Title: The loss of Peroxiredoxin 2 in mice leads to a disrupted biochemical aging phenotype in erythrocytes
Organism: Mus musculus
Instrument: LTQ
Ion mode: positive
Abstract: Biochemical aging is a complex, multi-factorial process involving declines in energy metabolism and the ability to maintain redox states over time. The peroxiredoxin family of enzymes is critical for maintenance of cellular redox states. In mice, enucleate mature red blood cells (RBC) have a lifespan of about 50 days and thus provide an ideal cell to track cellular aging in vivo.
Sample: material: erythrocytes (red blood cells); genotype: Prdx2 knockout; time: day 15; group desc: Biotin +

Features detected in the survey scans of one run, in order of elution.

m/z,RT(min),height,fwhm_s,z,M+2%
456.2,4.78,1.0e4,6,-,-
655.1,4.79,6.3e4,2,-,-
651.0,4.79,6.3e4,2,-,-
554.1,4.79,5.7e4,2,-,-
828.1,4.79,4.9e4,2,-,-
410.8,4.79,4.8e4,5,-,-
676.4,4.79,4.0e4,2,-,-
555.7,4.79,3.9e4,3,-,-
552.8,4.79,3.7e4,3,-,-
813.0,4.79,3.1e4,4,-,-
159.2,4.79,3.0e4,36,-,-
823.3,4.79,1.5e4,2,-,-
404.4,4.79,1.2e4,2,-,-
745.4,4.79,1.2e4,4,-,-
475.2,4.79,1.1e4,4,-,-
384.7,4.79,1.1e4,2,-,-
839.9,4.80,5.9e4,2,-,-
560.3,4.80,5.8e4,2,-,-
554.8,4.80,5.7e4,3,-,-
657.4,4.80,4.7e4,4,-,-
850.5,4.80,4.4e4,2,-,-
828.9,4.80,4.2e4,2,-,-
846.5,4.80,3.8e4,2,-,-
412.7,4.80,2.4e4,4,-,-
820.3,4.80,2.2e4,4,-,-
402.8,4.80,1.4e4,4,-,-
340.0,4.80,1.2e4,3,-,-
272.1,4.80,5.7e4,2,-,-
566.6,4.80,4.4e4,2,-,-
670.6,4.80,3.9e4,3,-,-
266.2,4.80,2.6e4,2,-,-
830.9,4.80,2.4e4,2,-,-
695.2,4.81,7.0e4,2,-,-
585.1,4.81,6.2e4,4,-,-
860.8,4.81,5.6e4,2,-,-
855.0,4.81,4.6e4,1,-,-
255.3,4.81,4.0e4,7,-,-
864.0,4.81,3.0e4,1,-,-
866.5,4.81,1.9e4,2,-,-
326.3,4.81,1.3e4,6,-,-
